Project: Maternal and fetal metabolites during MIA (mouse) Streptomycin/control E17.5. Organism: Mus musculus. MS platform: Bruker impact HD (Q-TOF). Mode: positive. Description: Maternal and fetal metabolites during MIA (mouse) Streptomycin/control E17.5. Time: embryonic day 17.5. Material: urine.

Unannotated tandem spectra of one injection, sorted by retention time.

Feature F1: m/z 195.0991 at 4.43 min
74.9336 10
134.9392 8
135.0456 8
150.1015 8
168.0186 9
170.9590 4
170.9809 7
172.9510 7
173.0812 9
175.0423 6
177.9285 5
195.0993 100

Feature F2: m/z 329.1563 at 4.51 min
97.0683 8
120.0021 6
137.0536 6
146.0959 8
148.9021 5
149.0618 5
168.9141 5
194.0700 7
198.9528 15
210.0640 5
231.0000 6
231.1356 5
245.1188 6
248.1506 9
249.1489 5
258.0753 8
262.1512 6
268.1346 7
269.0990 9
273.9466 6
274.9000 5
277.0994 11
279.0002 8
287.0473 8
295.0987 12
310.9430 6
327.0730 5
329.1556 100

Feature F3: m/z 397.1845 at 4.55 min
89.0556 4
93.0667 4
109.0627 5
127.0762 3
159.0637 3
187.0243 4
197.1961 3
205.9930 3
215.1224 5
233.1303 6
238.1093 3
244.9146 4
255.0624 3
272.1366 3
276.9329 3
284.0333 3
284.9401 4
288.0381 3
299.0535 3
314.8859 3
316.1500 3
337.1067 10
345.2100 3
355.8891 4
356.9123 8
377.2844 5
381.1792 5
397.1794 100

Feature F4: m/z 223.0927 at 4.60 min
100.9913 8
141.9554 9
150.9796 14
156.9986 9
158.0512 13
159.9695 17
195.0236 7
199.0971 15
199.9964 8
203.0710 8
205.0911 12
207.1413 24
223.0940 100

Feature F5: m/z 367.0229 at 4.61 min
109.0635 4
126.9429 6
129.0724 4
135.0744 4
140.0710 5
191.1436 7
212.0806 3
234.9503 3
239.1180 3
241.0526 4
267.0210 4
287.0707 21
288.0729 3
288.1614 6
289.0660 5
303.1534 3
311.2052 4
314.0220 5
316.8696 4
317.2127 6
329.1455 4
335.1359 6
339.0516 4
341.0162 4
342.1264 3
365.1324 6
365.1934 9
367.0224 100

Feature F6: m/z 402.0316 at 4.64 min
83.0180 6
129.0111 6
139.1009 7
194.9908 8
206.0806 5
211.0269 5
244.0986 7
265.0868 5
280.9785 12
283.0716 6
289.0829 7
300.0721 11
315.1194 5
316.9759 6
317.0335 6
317.0704 18
334.0618 5
340.0740 5
345.0375 5
361.0059 13
378.9278 5
379.0187 100
380.0204 16
381.0103 8
386.0923 5
397.0266 59
398.0324 8
400.2995 5

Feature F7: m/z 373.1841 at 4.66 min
95.0828 8
153.1107 5
158.9442 8
165.1325 16
178.1225 18
182.1305 8
205.0363 8
209.1508 9
234.0727 7
253.0881 8
268.9557 9
273.0440 10
293.0414 14
296.9955 10
302.1475 17
305.0498 10
311.1477 11
313.1026 5
316.1268 13
333.0484 6
339.0441 6
344.1010 8
354.2232 6
368.9452 8
371.1044 7
371.1959 6
373.1845 100

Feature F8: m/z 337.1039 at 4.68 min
93.0702 16
123.0433 26
131.0558 16
132.9893 14
151.1107 10
203.0016 10
218.9934 10
229.0141 7
237.1496 20
242.7220 12
243.1109 8
252.0113 10
258.0980 10
260.0051 10
261.1497 12
275.1139 8
298.0402 8
312.7997 8
317.1385 13
318.1964 14
320.1028 5
323.0549 12
335.1385 20
337.1042 100

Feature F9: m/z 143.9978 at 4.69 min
83.0209 100
84.9593 12
102.9725 9
104.0060 12
125.0268 9
131.0862 12
143.9981 25

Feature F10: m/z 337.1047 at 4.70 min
123.0412 11
123.0791 12
142.9415 10
151.8649 8
165.0541 10
188.1090 12
201.0306 13
203.0057 6
205.1435 11
215.0741 12
237.1631 14
243.1073 19
255.1545 9
276.9878 9
286.9081 8
292.1360 9
306.1271 14
318.1108 10
323.0485 21
332.9374 12
337.1031 100

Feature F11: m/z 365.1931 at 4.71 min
123.0816 9
125.0886 10
143.0820 9
145.0933 10
147.1143 12
161.1347 8
171.0806 9
179.0664 9
183.0434 10
203.1082 9
219.0900 15
222.0346 8
243.9417 8
266.0823 11
269.1574 10
281.1918 9
287.0652 28
288.0685 11
303.0336 11
305.0732 8
309.1815 14
317.1968 15
318.0656 11
347.1974 8
360.2720 9
363.1728 14
363.2139 44
365.1919 100

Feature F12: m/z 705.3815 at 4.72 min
120.0821 7
132.0424 5
183.1167 3
183.1515 5
211.1450 4
217.0846 6
217.1336 9
243.1291 4
245.1279 9
330.1662 7
359.2247 3
367.0164 4
409.1945 5
416.0122 3
427.2366 4
445.2338 6
461.1424 4
540.3017 5
558.3042 7
574.2831 3
616.1467 3
626.0943 3
642.8519 4
644.0269 5
646.8799 3
653.6014 4
688.3890 6
705.3829 100

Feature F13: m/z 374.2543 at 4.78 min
85.0282 8
97.0632 7
129.0779 8
135.1160 13
145.0864 10
157.0084 7
161.0624 8
161.1314 7
167.0574 7
171.1382 7
172.1169 9
213.0723 17
214.9286 9
221.9948 6
233.1422 10
253.0562 8
272.9953 8
297.1696 8
301.1151 8
302.1296 8
322.0790 7
330.1384 7
348.8942 7
370.9297 9
372.1711 7
372.2248 7
372.6568 7
374.2489 100

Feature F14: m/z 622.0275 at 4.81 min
171.1162 9
182.0592 11
184.9703 7
222.9428 6
228.9077 8
229.9766 7
243.9494 8
256.0982 6
274.0661 19
278.9883 9
326.1258 9
361.1552 8
366.0832 6
393.9783 9
413.9763 17
416.2109 7
435.0627 8
477.0094 9
477.9794 9
502.2405 8
510.0137 7
516.9390 6
543.1254 10
559.1488 10
604.1042 6
612.7991 6
619.0136 6
622.0272 100

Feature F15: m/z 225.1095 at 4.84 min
97.9637 6
113.9665 9
121.0995 9
123.0875 10
137.0162 7
141.9601 8
161.0115 6
164.0259 7
166.0446 5
179.1361 6
179.9839 6
207.0981 5
209.1158 6
219.0666 6
225.1119 100

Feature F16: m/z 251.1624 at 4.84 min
163.1491 5
168.9772 4
179.0445 6
187.0749 7
188.0775 7
191.1037 11
192.8522 4
193.0332 8
201.0594 4
203.9350 7
204.0724 4
215.0961 8
229.9915 4
237.0808 6
248.1247 7
251.1619 100

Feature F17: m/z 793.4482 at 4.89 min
83.0218 10
86.0961 6
173.1283 10
184.0659 7
187.1056 6
226.1266 6
247.1326 8
271.9500 7
287.1654 7
311.0280 8
325.2280 6
327.1697 9
354.0436 10
365.9819 6
373.1581 6
425.1906 8
439.2772 6
441.7383 6
539.7780 9
542.2870 7
548.7988 8
557.3060 7
682.3434 7
683.0397 8
710.4149 8
775.4518 7
791.4293 7
793.4471 100

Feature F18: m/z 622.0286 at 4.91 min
135.0048 6
190.9644 6
203.0573 8
209.8670 7
247.9182 6
259.8957 5
267.9409 11
274.2710 6
285.9601 6
286.0930 5
289.9986 6
291.9428 5
336.9290 5
337.1931 6
346.0951 6
350.8907 5
371.9697 7
378.9449 5
404.9674 6
420.9813 7
456.0083 6
475.9915 8
512.9850 5
538.8104 6
540.0075 11
605.1163 5
619.2968 5
622.0314 100

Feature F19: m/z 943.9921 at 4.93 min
135.0035 8
166.9238 6
175.0403 7
201.1269 14
241.0644 6
300.0715 7
302.9558 7
366.1314 5
369.0274 6
399.2020 6
409.9631 6
435.2117 7
463.0752 5
469.0275 5
470.9002 5
476.9775 7
640.9022 9
647.1801 6
715.8698 5
751.2830 9
792.6178 7
833.9443 6
873.4155 6
885.2735 6
937.1669 7
940.6800 7
940.8220 9
943.9908 100

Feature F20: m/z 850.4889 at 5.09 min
86.0969 6
173.1270 8
185.1683 12
186.9563 4
200.1859 6
202.0854 11
213.1605 18
226.1170 8
228.0838 5
229.1201 8
247.1279 6
253.2314 4
294.1164 5
299.9297 8
315.1697 6
411.9470 6
516.0736 4
573.3100 5
605.3298 5
613.8483 4
614.3571 5
655.9797 6
675.9826 9
753.2076 5
808.0012 43
808.9958 9
841.4803 6
850.4917 100

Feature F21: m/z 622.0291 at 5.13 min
89.9118 8
183.1648 11
186.9654 7
188.9453 7
210.9266 8
218.9375 6
223.0881 8
227.9182 6
247.9395 6
280.8615 6
331.9491 8
359.0129 6
406.9731 9
411.9992 9
412.2811 6
413.9613 6
422.1153 6
428.8465 8
459.9343 6
475.9722 6
507.9906 8
540.0044 10
558.8781 7
562.5289 6
615.0749 9
617.2111 13
619.2205 6
622.0300 100

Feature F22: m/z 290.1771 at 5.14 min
77.0054 45
85.0280 5
94.0314 100
103.0443 9
125.0947 5
131.0827 7
153.1259 4
166.9975 6
175.0335 6
180.9783 5
182.1293 6
186.9365 6
211.1193 5
219.1445 8
220.9283 5
221.0539 5
229.0822 6
232.9693 6
241.0837 8
243.1360 5
246.9207 6
248.0019 6
252.9580 6
271.2046 12
273.0188 6
275.1311 5
288.2151 12
290.1767 35

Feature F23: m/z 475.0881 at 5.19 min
79.9699 12
107.9682 7
131.0360 8
231.1260 8
243.0683 8
282.0623 10
282.9230 9
295.9476 7
298.9183 10
299.0578 100
299.1012 6
300.0555 28
322.9656 7
333.9672 10
337.9864 7
339.2116 8
349.0208 7
355.1129 6
375.0101 6
395.9527 8
409.9375 6
414.8510 8
433.0205 13
441.7592 7
448.8861 9
464.9497 8
467.1742 7
473.0091 7

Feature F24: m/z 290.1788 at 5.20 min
77.0068 39
81.0681 8
94.0317 59
95.0317 12
95.0849 8
107.0739 20
114.0687 11
119.0883 9
120.9908 10
132.9667 8
137.1305 27
153.1277 10
155.0176 8
161.0987 14
161.1298 8
179.0011 10
179.1482 9
197.0334 12
207.0653 10
221.1136 14
228.1948 10
229.0957 12
266.0383 22
266.9241 10
272.1652 10
274.1643 12
283.0870 10
290.1804 100

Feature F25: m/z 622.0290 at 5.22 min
131.0394 7
177.1084 7
211.1044 8
212.9167 6
244.7581 9
246.9308 7
248.9154 7
257.1553 8
274.9279 7
290.1806 11
291.9405 11
294.1471 7
311.1634 6
349.0763 7
385.8443 6
415.1134 7
448.9565 6
457.9860 9
492.5432 9
496.1671 7
533.9973 7
540.9933 6
541.1121 6
559.0200 7
584.8673 7
595.7100 6
596.8598 7
622.0305 100

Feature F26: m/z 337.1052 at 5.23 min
123.0412 17
137.1361 11
151.0408 11
159.0072 9
165.0932 11
175.1114 9
194.9489 7
202.0316 12
206.8920 11
220.9717 5
226.1893 5
228.0675 17
250.9365 8
254.0060 9
261.1122 9
277.0035 9
277.2271 14
278.8345 15
280.0972 14
308.1281 6
314.1693 10
317.0769 9
321.1155 9
329.1163 20
335.1172 11
335.1406 10
335.2186 24
337.1014 100

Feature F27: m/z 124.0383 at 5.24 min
123.0551 100
123.1153 10
124.0396 71
124.0870 18

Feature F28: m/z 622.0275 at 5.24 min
161.0154 11
187.1425 8
224.1546 8
287.9540 9
303.1502 11
309.1418 7
311.9409 8
321.1664 7
324.9149 8
331.9525 11
333.9522 14
334.1167 8
395.9640 8
400.9612 7
401.9864 8
475.9894 9
479.0154 8
504.5179 8
507.1649 10
509.0341 8
515.0999 8
518.8642 18
521.6329 12
535.0352 11
539.9988 27
558.0316 16
564.8391 9
622.0270 100

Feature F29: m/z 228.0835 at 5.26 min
90.9790 8
95.0877 10
98.9748 23
116.9856 34
117.9604 12
119.0179 11
124.0811 11
134.9974 9
135.0816 48
136.0801 10
159.0015 13
159.1191 12
170.9843 9
177.0069 11
179.0448 38
179.8221 13
180.0162 15
181.0846 56
181.1125 10
182.0881 26
186.0768 16
191.1558 13
194.9904 9
195.9734 10
200.0537 100
203.7976 21
209.0597 27
217.0911 17

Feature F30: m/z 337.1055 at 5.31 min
89.0609 6
151.0975 6
163.0152 7
171.0686 12
183.0254 11
215.1842 6
222.8805 8
223.9977 7
250.9361 6
250.9830 8
256.8929 7
271.1728 8
275.1339 13
275.1698 8
278.1478 12
297.1122 14
309.1041 11
335.1916 8
335.2187 8
337.1026 100

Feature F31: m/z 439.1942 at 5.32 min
86.0984 8
128.9499 7
139.9948 6
149.0951 8
181.0927 14
186.9434 7
194.9990 8
203.0530 8
205.2358 9
219.1329 9
230.9974 7
237.1467 11
256.8374 11
257.0903 8
259.1378 8
275.1182 9
304.9904 10
317.1350 9
325.0220 8
355.2293 6
378.8903 6
398.0420 9
399.9149 5
434.3192 6
437.2201 8
439.1954 100

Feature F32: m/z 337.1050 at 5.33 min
136.9733 8
158.1083 10
207.1454 10
273.8925 8
285.0322 5
293.0310 9
293.0987 7
296.8716 12
297.0683 8
302.0244 8
318.2101 9
335.0666 7
335.1369 8
335.2176 8
337.1021 100

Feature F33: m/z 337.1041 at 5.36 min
135.0047 15
150.0980 13
159.0939 9
197.1324 7
219.0703 6
239.0005 14
254.9172 10
275.1320 6
285.1100 16
319.2296 8
334.9754 12
335.1053 7
335.2541 6
337.1043 100

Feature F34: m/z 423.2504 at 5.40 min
109.0983 6
121.0628 10
121.1024 9
143.0700 7
157.1034 7
176.0639 8
179.1102 8
223.1375 6
252.1932 7
261.1429 10
267.0915 6
269.0775 7
276.9366 6
281.1911 18
283.2049 7
309.1864 10
345.2092 8
346.2128 7
363.0262 7
363.2223 100
364.2187 27
383.1808 6
385.1891 17
394.0456 8
401.2005 8
403.2151 16
421.1519 6
423.2445 9

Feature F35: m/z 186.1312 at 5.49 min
75.0260 14
101.9847 7
102.9680 7
113.9605 5
114.9719 10
117.9336 5
127.0924 16
128.0472 4
135.0071 10
144.9872 7
161.9442 5
162.8490 10
162.9953 18
163.1155 100
164.1143 12
179.9776 8
181.0134 6
181.1293 61
181.9500 14
182.1264 14
183.1352 7
186.1297 43

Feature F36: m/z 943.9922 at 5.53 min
217.0883 7
248.0223 5
452.8806 5
500.7821 6
507.0602 5
534.3138 6
537.2656 6
548.3097 6
587.1293 6
588.7684 6
654.7303 7
716.7770 6
718.8915 6
729.3828 9
743.4691 6
756.2063 7
778.8624 7
798.5933 7
820.8104 7
843.8679 6
872.5068 7
935.6564 5
939.7717 10
939.9150 10
940.9954 15
941.6160 7
941.6907 9
943.9951 100

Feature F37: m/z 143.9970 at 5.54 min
83.0211 100
84.9599 25
104.0063 10
116.9936 5
121.0181 11
122.0223 26

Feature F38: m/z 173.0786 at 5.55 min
127.0982 10
128.1071 9
132.0030 9
143.9947 8
147.0236 6
149.0619 11
149.9418 12
149.9789 5
150.0140 58
150.9875 11
151.0152 11
158.0368 11
160.9589 5
173.0814 100

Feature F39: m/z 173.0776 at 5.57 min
126.0913 8
131.9322 13
132.0028 12
141.9586 9
149.9469 12
150.0138 100
151.0130 6
173.0784 49

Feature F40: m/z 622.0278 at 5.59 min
203.1444 7
241.0610 7
270.9174 7
271.9357 6
276.8934 9
290.8701 12
291.9359 8
314.8990 8
344.8985 8
352.9088 9
356.9476 9
360.9653 7
365.2706 6
373.2449 10
379.0467 11
388.8596 6
399.0249 7
404.0312 9
414.9448 8
463.8896 6
475.9958 17
478.9855 8
506.8792 6
521.0945 7
540.0095 16
558.0173 15
558.9792 7
622.0213 100

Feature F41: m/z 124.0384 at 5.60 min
84.9582 11
88.0237 21
104.9775 11
111.0356 16
113.9629 5
124.0404 100

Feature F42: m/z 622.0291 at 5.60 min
82.9430 7
133.1013 8
138.0605 7
246.9091 6
247.9288 11
265.9506 7
268.9832 8
269.9863 8
270.9455 6
274.1557 6
277.2074 6
287.9589 9
302.9244 8
307.9572 6
312.8703 6
331.9495 11
347.0064 8
347.9202 10
349.9638 7
366.9584 6
417.2281 7
443.1892 9
486.8976 7
514.7911 7
540.9501 6
542.6992 7
560.9962 7
622.0284 100

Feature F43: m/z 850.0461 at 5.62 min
129.1025 11
165.9437 10
170.0793 10
245.9330 13
328.1189 9
332.9388 7
382.8904 7
412.9193 7
451.9609 7
462.9867 7
468.9066 10
478.8311 7
543.9604 21
555.1283 7
558.0401 7
563.9309 7
563.9713 7
574.9332 9
582.8854 9
632.8281 8
642.1050 10
675.0186 7
753.8712 10
763.7409 8
808.0024 100
809.0110 29
809.2886 8
850.0447 34

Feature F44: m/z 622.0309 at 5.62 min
125.9944 7
158.9578 10
167.0866 6
183.9579 7
210.9105 7
226.9473 6
247.9330 9
251.1763 9
269.9330 6
325.2451 7
335.8776 7
347.9541 8
391.2640 7
408.8356 8
409.2650 6
427.2830 7
442.8828 7
468.9362 6
477.9634 7
493.9973 7
496.0024 7
510.9314 8
540.0276 6
558.0308 10
561.0093 7
568.0398 9
584.8400 7
622.0334 100

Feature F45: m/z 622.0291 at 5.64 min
165.1702 11
221.0849 11
231.9181 13
233.0708 11
243.1408 11
248.9166 18
275.0432 11
305.1889 13
326.1411 10
337.1318 14
396.9330 10
409.2738 11
411.8818 10
437.2039 13
444.9404 11
455.9878 21
464.9207 15
466.8304 11
468.8152 11
469.7505 10
500.8399 10
541.9307 12
543.9658 10
544.9009 12
550.8014 11
558.0186 15
582.1113 13
622.0305 100

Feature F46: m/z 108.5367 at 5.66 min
87.0056 100
105.0143 42
106.0089 50

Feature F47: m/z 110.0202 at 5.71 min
87.0048 52
96.0103 100
99.0136 65
105.0164 33
106.0131 34
107.0271 23
108.0179 16

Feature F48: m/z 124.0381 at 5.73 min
90.9448 10
124.0418 100

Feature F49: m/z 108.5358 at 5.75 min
96.0058 12
98.5120 100
99.0045 17

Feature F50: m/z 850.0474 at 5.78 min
161.0274 6
164.9538 6
177.0949 7
247.1074 7
268.9212 6
421.2300 6
543.9597 6
548.0582 6
576.9087 8
585.8602 6
612.7829 7
647.1580 7
673.2840 7
675.9749 21
676.3376 7
693.9953 8
710.4283 8
727.8763 6
788.0168 8
788.9402 7
798.0679 7
807.9122 9
808.0063 100
808.9990 12
809.2244 11
810.0140 13
817.1714 7
850.0541 17

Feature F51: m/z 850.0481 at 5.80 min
86.0955 7
213.0899 5
220.9379 7
229.0763 6
246.9211 6
248.9194 10
323.9728 6
326.9740 6
330.0864 6
330.9047 7
390.7797 5
404.1627 8
465.9275 6
574.9976 6
623.7567 8
657.0490 6
675.9788 6
694.8312 6
714.9407 6
742.2115 6
788.3226 5
791.1441 8
792.6880 5
799.1138 8
807.7108 6
807.9934 100
809.0090 20
850.0397 37
